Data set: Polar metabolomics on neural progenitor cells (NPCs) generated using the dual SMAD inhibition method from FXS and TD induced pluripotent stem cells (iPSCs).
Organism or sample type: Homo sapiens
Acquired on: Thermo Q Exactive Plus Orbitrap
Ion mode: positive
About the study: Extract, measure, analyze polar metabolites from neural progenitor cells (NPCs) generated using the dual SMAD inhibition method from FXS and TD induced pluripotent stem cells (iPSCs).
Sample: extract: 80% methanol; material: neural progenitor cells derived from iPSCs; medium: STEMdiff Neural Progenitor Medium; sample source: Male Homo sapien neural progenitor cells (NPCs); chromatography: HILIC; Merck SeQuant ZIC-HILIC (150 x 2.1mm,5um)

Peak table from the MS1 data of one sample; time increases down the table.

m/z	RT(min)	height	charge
284.331	3.25	1.1e5	-
515.413	3.25	1.0e5	-
160.097	3.25	9.1e4	-
125.096	3.25	5.5e4	-
115.050	3.25	5.3e4	-
187.108	3.25	4.4e4	-
152.107	3.25	4.1e4	-
174.112	3.25	4.1e4	-
167.093	3.27	5.7e5	-
280.162	3.30	6.7e4	-
176.165	3.32	1.5e5	-
120.066	3.32	1.0e5	-
203.139	3.32	9.0e4	-
102.038	3.32	7.3e4	-
226.180	3.32	4.9e4	-
170.118	3.34	2.3e5	-
170.092	3.34	1.8e5	-
142.123	3.34	1.2e5	-
235.080	3.34	5.5e4	-
142.098	3.34	5.4e4	-
107.086	3.34	5.3e4	-
150.027	3.34	5.3e4	-
286.310	3.34	4.7e4	-
172.146	3.34	4.5e4	-
180.113	3.34	4.3e4	-
131.016	3.37	7.5e4	-
205.086	3.37	5.7e4	-
392.287	3.37	5.3e4	-
408.272	3.37	5.3e4	-
197.128	3.37	5.1e4	-
223.108	3.37	4.6e4	-
250.093	3.39	5.2e5	1
193.095	3.39	9.5e4	-
85.011	3.39	9.4e4	-
232.076	3.39	7.7e4	-
116.062	3.39	6.0e4	-
212.106	3.39	5.4e4	-
169.122	3.39	5.2e4	-
213.123	3.39	4.8e4	-
211.108	3.39	3.8e4	-
221.095	3.42	2.1e5	-
148.097	3.42	1.1e5	-
130.032	3.42	9.7e4	-
251.090	3.42	6.6e4	-
161.092	3.42	5.2e4	-
71.074	3.42	5.2e4	-
813.619	3.42	4.5e4	-
247.173	3.44	2.0e5	-
188.128	3.44	1.1e5	-
197.103	3.44	6.6e4	-
124.112	3.44	6.1e4	-
140.107	3.44	5.1e4	-
228.123	3.44	3.9e4	-
169.097	3.46	5.3e5	-
210.197	3.46	1.5e5	-
204.087	3.46	6.2e4	-
111.075	3.46	5.2e4	-
277.180	3.46	5.2e4	-
243.186	3.46	4.9e4	-
74.080	3.46	4.6e4	-
190.050	3.51	1.0e5	-
239.106	3.51	8.5e4	-
253.112	3.51	7.3e4	-
158.173	3.51	6.0e4	-
404.236	3.51	5.3e4	-
270.103	3.51	5.1e4	-
133.097	3.51	4.8e4	-
91.055	3.53	1.4e5	-
120.056	3.53	5.4e4	-
188.107	3.53	4.5e4	-
123.081	3.53	4.3e4	-
76.076	3.56	4.7e4	-
172.112	3.58	2.7e5	-
244.154	3.58	1.4e5	-
261.131	3.58	1.3e5	-
106.087	3.58	1.2e5	-
217.104	3.58	1.0e5	-
100.022	3.58	6.5e4	-
244.098	3.58	5.1e4	-
157.170	3.61	4.8e5	-
200.184	3.61	2.8e5	-
134.081	3.61	1.6e5	-
153.066	3.61	1.1e5	-
210.079	3.61	8.5e4	-
256.263	3.61	6.5e4	-
139.050	3.63	3.9e5	-
211.133	3.63	4.6e4	-
171.157	3.63	4.0e4	-
78.956	3.63	3.9e4	-
121.040	3.65	4.1e5	-
91.055	3.65	1.5e5	-
339.264	3.65	8.5e4	-
199.169	3.65	5.7e4	-
109.032	3.68	4.5e5	-
273.070	3.68	1.6e5	-
170.073	3.68	1.4e5	-
278.211	3.68	8.9e4	-
211.096	3.68	5.6e4	-
146.027	3.70	6.6e5	1
134.060	3.70	3.7e5	-
